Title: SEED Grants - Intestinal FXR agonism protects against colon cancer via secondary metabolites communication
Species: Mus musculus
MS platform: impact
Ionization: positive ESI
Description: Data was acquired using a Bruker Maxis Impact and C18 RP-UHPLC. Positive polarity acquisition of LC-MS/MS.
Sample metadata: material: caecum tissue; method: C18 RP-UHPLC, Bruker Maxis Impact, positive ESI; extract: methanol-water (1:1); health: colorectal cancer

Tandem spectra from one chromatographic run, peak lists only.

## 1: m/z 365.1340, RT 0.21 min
strong (>30%): 186.9219 214.9179 232.9258 250.9387
medium (5-30%): 84.9603 138.9891 140.9154 158.9265 170.9240 176.9402 188.9214 194.9491 204.9301 217.0348 222.9417 230.1007 234.9594 236.9458 240.9108 251.9494 268.9475 273.0003 276.9335 282.9298 290.9255 300.9005 309.2756 321.2289 334.2509 335.2507 337.2033 338.2053 339.2194 352.9005 362.2787 363.2784

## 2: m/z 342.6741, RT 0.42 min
strong (>30%): 110.0711 143.1168 175.1179 312.1763
medium (5-30%): 86.1001 116.0708 119.0482 122.0700 130.0960 144.1165 155.0882 156.0748 157.0630 158.0919 160.0745 161.0795 165.0542 165.0757 180.0895 190.0601 207.0857 208.0703 225.0976 234.1312 235.0809 236.0651 237.0678 253.0913 276.1060 277.1398 278.1203 294.1633 295.1502 313.1779 322.1143 340.1205

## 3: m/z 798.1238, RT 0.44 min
strong (>30%): 160.0748
medium (5-30%): 161.0785 177.1017 622.0284
weak (<5%): 623.0361

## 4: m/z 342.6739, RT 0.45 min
strong (>30%): 160.0748
medium (5-30%): 110.0717 161.0782 175.1179 312.1761
weak (<5%): 111.0727 112.0864 115.0534 120.0781 130.0999 135.0619 143.1179 152.0807 155.0943 156.0771 157.0626 158.0915 165.0734 175.0708 176.1186 177.1011 180.0858 189.0768 190.0626 207.0833 208.0700 235.1198 236.0670 237.0974 252.1436 253.0931 277.1423 295.1504 313.1802 322.1129 340.1172

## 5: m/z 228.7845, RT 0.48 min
strong (>30%): 110.0712
medium (5-30%): 83.0628 93.0458 111.0545 111.0710 115.0489 116.0678 120.0563 121.0394 130.0957 136.0523 136.0865 157.0599 158.0917 162.0659 165.0759 166.0624 172.0534 175.1189 180.0914 189.0762 190.0610 207.0870
weak (<5%): 87.1033 122.0839 123.0575 138.0699 144.0522 148.0478 156.0767 159.0957 171.0751 191.0549 193.0704 208.0695 218.0556

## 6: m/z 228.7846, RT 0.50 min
strong (>30%): 110.0718 175.1164
medium (5-30%): 93.0453 105.0350 111.0730 112.0384 112.0867 115.0490 116.0712 123.0560 158.0954 162.0771 165.0766 190.0594 191.0614 207.0866 225.0981
weak (<5%): 84.0436 86.0928 104.0601 107.0510 108.0572 111.0516 119.0793 121.0416 130.0933 137.0822 156.0781 157.1143 161.0612 164.0782 189.1107 192.0760 196.0786 208.0718 217.1126

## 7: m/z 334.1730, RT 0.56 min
strong (>30%): 105.0322 149.0591
medium (5-30%): 105.0732 106.0354 110.0718 120.0800 138.0858 144.1002 150.0614 154.1040 156.0753 196.0815 215.1022 223.0479 239.1246 257.1239 332.2120
weak (<5%): 111.0714 114.0639 119.0819 139.0740 140.0329 140.0635 149.0154 152.0814 157.0770 186.0895 188.1113 213.0658 213.0848 219.1418 223.0734 235.1774 237.0920 261.0591 316.1671

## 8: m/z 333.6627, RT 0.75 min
strong (>30%): 105.0332 149.0590
medium (5-30%): 84.0823 104.0603 106.0366 111.1101 120.0788 127.0527 136.0582 145.0194 150.0621 151.0710 156.0763 159.0955 163.0722 172.0744 175.1306 179.0852 188.0707 191.1120 199.0410 200.9966 208.0087 213.1393 216.1348 217.0915 223.8723 276.1666 276.9973 331.2024
weak (<5%): 131.0695 163.1092 248.9733 285.1638

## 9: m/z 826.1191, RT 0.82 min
strong (>30%): 622.0284
medium (5-30%): 188.0698 205.0965 623.0323
weak (<5%): 146.0592 189.0719 540.0089 624.0359

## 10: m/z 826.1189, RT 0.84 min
strong (>30%): 188.0693 622.0283
medium (5-30%): 205.0962 623.0320
weak (<5%): 146.0603 189.0733 206.0994 540.0026 624.0334

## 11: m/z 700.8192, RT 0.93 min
strong (>30%): 121.0255 126.0548 138.0559 167.0316 178.0529 186.0751 197.0472 204.0846 290.0884 308.1599 466.2496 644.0143
medium (5-30%): 144.0634 147.1192 168.0666 175.1256 179.0362 187.0801 205.0962 215.0740 233.1392 243.1095 264.1312 272.0669 299.0534 359.0594 364.7104 396.9904 447.0959 467.2596 479.0441 507.0236 518.2725 589.1033 596.2211 614.9503

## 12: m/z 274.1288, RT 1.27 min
strong (>30%): 110.0711
medium (5-30%): 80.0216 83.0583 86.0956 91.0545 93.0445 95.0630 107.0488 111.0735 115.9483 118.1005 119.0014 119.0477 120.0532 125.0986 129.9964 136.0770 138.1349 147.0445 163.1003 181.1086 192.0366 201.0338 205.0735 219.0546 225.0972 227.0903 228.1128 235.0861 240.1112 245.1410 253.0977 254.0967 256.1046 256.2350 257.1178

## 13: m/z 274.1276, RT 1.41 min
strong (>30%): 110.0707 136.0761
medium (5-30%): 91.0533 107.0491 111.0716 119.0469 146.0667 147.0432 181.1064 190.0611 228.1114 253.0932
weak (<5%): 81.0676 82.0661 83.0566 86.0961 93.0450 95.0633 108.0766 109.0720 110.1061 112.9979 120.0547 134.0671 136.0493 137.0783 148.0461 161.0628 163.0944 164.0430 166.0643 211.0870 229.0707 240.1136 256.1046 271.0979

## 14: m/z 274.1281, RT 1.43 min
strong (>30%): 110.0710 119.0477 136.0758
medium (5-30%): 83.0605 89.0627 91.0553 92.0639 93.0470 95.0627 100.9899 108.0528 111.0565 111.0735 123.0529 136.0510 141.0971 144.0779 146.0600 147.0423 164.0445 166.0583 166.0864 181.0541 181.1081 211.0836 215.0738 228.1110 235.0779 253.0901 254.0965 255.2554 256.1088
weak (<5%): 141.0644 154.9634 207.0621 236.0582

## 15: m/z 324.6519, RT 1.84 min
strong (>30%): 110.0709 228.1108
medium (5-30%): 111.0714 136.0761 146.0621 166.0645 181.1073 253.0951 255.1237 273.1310 284.1039 285.1056 299.1122 301.1279
weak (<5%): 86.0980 94.0519 119.0484 120.0586 134.0691 135.0671 135.0799 137.0849 141.1026 158.1385 179.0913 229.1154 236.2505 240.1194 254.0884 256.1071 271.1041 281.0840 283.1211 300.1146 301.0975 302.1250

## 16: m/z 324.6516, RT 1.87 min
strong (>30%): 110.0709 136.0748 228.1128
medium (5-30%): 93.0457 107.0494 111.0757 113.0717 166.0583 240.1141 253.0920 254.0961 273.1332 284.1007 299.1151 301.1270 302.1323
weak (<5%): 86.0959 119.0472 121.0383 122.0709 136.0471 138.0645 147.0564 156.0936 162.0586 174.0903 181.1059 184.0786 192.1010 218.0535 229.1185 235.0785 256.1029 271.1077 281.0955 285.1095

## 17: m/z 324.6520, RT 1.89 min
strong (>30%): 110.0713 228.1114
medium (5-30%): 93.0446 107.0488 111.0729 136.0769 166.0604 181.1070 240.1108 253.0914 273.1339 284.1009 299.1093 301.1284
weak (<5%): 119.0463 120.0533 134.0729 136.0497 137.0778 138.0642 146.0559 156.0765 164.0792 166.0842 192.0980 219.1101 225.1061 229.1131 236.0620 237.1256 254.0874 255.1227 256.1113 271.1004 274.1355 302.1294

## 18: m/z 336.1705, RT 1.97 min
strong (>30%): 110.0710 167.0917 193.1092 195.0871 209.1377 222.0850 239.1129
medium (5-30%): 82.0502 86.0958 111.0730 122.0713 138.0623 140.0349 148.0886 149.0547 150.0689 160.0809 164.1165 166.0580 166.0836 166.0979 167.0432 168.1000 178.0629 192.1101 196.0914 204.0724 211.1166 221.1034 223.0828 236.1522 237.1416 240.1167 263.1121 274.1628 334.1538

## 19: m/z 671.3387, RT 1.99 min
strong (>30%): 239.1135 338.1820 671.3333
medium (5-30%): 110.0724 166.0625 167.0925 195.0866 209.1403 211.1182 219.1367 221.1019 222.0897 232.0508 237.1342 240.1160 337.0632 339.1891 352.1730 380.1323 381.1271 396.1514 424.1587 425.1593 453.2125 494.2298 513.1611 513.2015 522.2344 540.2316 557.1921 558.1982 623.0267 624.0244 626.2532
weak (<5%): 276.1439 558.2329

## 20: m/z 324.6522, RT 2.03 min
strong (>30%): 110.0712
medium (5-30%): 111.0726 136.0749 166.0601 181.1082 228.1122 229.1150 240.1128 253.0923 273.1346 284.1022 299.1132 301.1294
weak (<5%): 86.0956 95.0606 107.0490 113.0693 119.0481 120.0557 122.0678 136.0537 137.0781 138.0670 162.0547 164.0797 165.0728 174.0892 175.0926 192.1018 217.0679 225.0980 235.0802 254.0916 271.1014 285.1085 302.1361

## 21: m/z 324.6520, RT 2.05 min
strong (>30%): 110.0712 228.1133
medium (5-30%): 83.0611 107.0481 111.0732 136.0510 136.0766 166.0609 181.1067 229.1133 253.0922 273.1344 284.1024 299.1151 301.1289
weak (<5%): 91.0547 95.0596 119.0490 138.0650 146.0597 147.0409 159.0673 162.0578 164.0787 174.0897 177.0761 189.0777 202.0864 225.0971 235.0807 237.1202 240.1108 271.1035 285.1084 300.1134 302.1326

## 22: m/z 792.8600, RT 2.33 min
strong (>30%): 126.0515 138.0539 185.0928 186.0753 197.0422 204.0840 290.0875 558.2826 558.7896 615.3157 639.3174
medium (5-30%): 98.0605 121.0293 144.0652 151.0387 154.0530 157.0979 167.0322 187.0821 198.0395 216.0571 232.0852 242.0668 272.0778 291.0863 308.1003 308.1672 366.1352 400.1967 456.7544 458.2254 559.2830 598.2987 616.3201 639.8112 792.8587

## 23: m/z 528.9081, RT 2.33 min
strong (>30%): 116.0691 121.0283 126.0540 127.0394 129.1032 138.0555 144.0666 150.0529 151.0387 157.0949 167.0359 168.0600 175.1227 179.0328 183.1476 185.0943 186.0788 197.0429 198.0367 199.1066 204.0825 215.0585 290.0851 384.1896 395.2339 400.1986 417.2201 518.2766
medium (5-30%): 151.0572 156.0730 166.0532 172.0647 280.1632 297.1180 308.0911 480.2314

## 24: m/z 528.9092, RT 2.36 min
strong (>30%): 121.0270 126.0548 138.0538 144.0642 157.0959 167.0345 168.0634 185.0907 186.0786 197.0422 198.0388 204.0881 272.0731 290.0859 518.2662
medium (5-30%): 107.0489 125.0212 152.0357 154.0494 155.0764 157.1219 171.1133 175.1156 179.0366 183.1483 199.1081 205.0965 214.0671 215.0531 232.1396 254.0613 298.1745 308.1583 312.1324 346.1771 417.2161

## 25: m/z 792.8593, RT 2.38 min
strong (>30%): 144.0657 186.0754 204.0850 290.0857 558.2881 558.7875
medium (5-30%): 121.0267 126.0537 138.0539 142.0518 154.0495 157.0966 167.0311 168.0635 179.0342 183.1471 185.0890 188.0547 196.0581 197.0413 212.0523 215.0531 272.0737 291.0908 298.1788 308.0966 308.1620 346.1758 366.1326 456.7454 559.2864 598.2952 615.3204 616.3204 639.3124 639.8147

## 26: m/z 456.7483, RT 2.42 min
strong (>30%): 157.0954 158.0928 175.1170 185.0921
medium (5-30%): 113.0744 115.0899 120.0753 130.0684 139.0882 145.0913 164.0802 171.1103 172.0723 173.0934 176.0851 181.0957 183.1499 184.1478 199.1060 212.1096 215.1124 232.1431 252.1691 256.9644 267.9366 280.1606 286.1457 308.1648 329.1627 340.1607 346.1730 382.1849 384.1868 395.7110 400.1820 417.2209

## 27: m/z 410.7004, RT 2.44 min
strong (>30%): 120.0811
medium (5-30%): 112.0836 115.0894 116.0700 121.0836 127.0486 127.0906 145.0981 152.0807 167.0839 173.0577 173.0928 175.0823 177.1021 178.1015 191.1167 197.1032 219.1081 223.1160 225.0931 235.1083 241.1294 258.1547 312.1685 323.0539 329.1894 351.1869 404.2283 405.2235
weak (<5%): 88.0387 117.0721 154.0976 158.1038 217.1032 271.1525 323.1437

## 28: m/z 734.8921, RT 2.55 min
strong (>30%): 244.1274
medium (5-30%): 147.0757 245.1304 355.1639 455.7367 734.8877
weak (<5%): 130.0496 181.1021 227.0983 244.1806 245.0737 246.1312 310.1485 321.8991 337.1505 354.1719 356.2592 398.9247 406.2104 408.1915 426.1905 450.2556 455.2409 464.2430 477.7603 491.2560 499.8095 542.2892 549.7963 563.7942 600.3416 613.3463 622.0209 679.7551 726.3751 726.8732

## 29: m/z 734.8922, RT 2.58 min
strong (>30%): 244.1284
medium (5-30%): 147.0765 200.1008 245.1308 354.1778 734.8983
weak (<5%): 142.0609 147.1347 169.0241 181.1066 209.0952 214.1125 215.0489 226.1168 229.1733 299.1351 408.2057 418.0624 421.7162 426.1907 433.0142 439.2203 442.2410 450.2497 458.2459 471.2907 491.7427 520.2632 554.3319 554.7834 556.2149 604.8098 613.3591 622.0242 694.2150 726.8840

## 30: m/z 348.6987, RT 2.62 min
strong (>30%): 120.0805 129.1027 186.1278
medium (5-30%): 84.0826 103.0579 106.0516 112.0805 121.0858 130.0858 131.0834 134.0968 140.1048 142.1226 151.0835 167.1175 175.1067 185.1259 186.1591 194.0914 194.1251 195.1103 195.1250 208.1385 212.1371 213.1320 214.1180 222.1191 225.1045 234.1189 235.1022 240.1330 242.1837 249.1219 272.1337 327.2030 343.2303
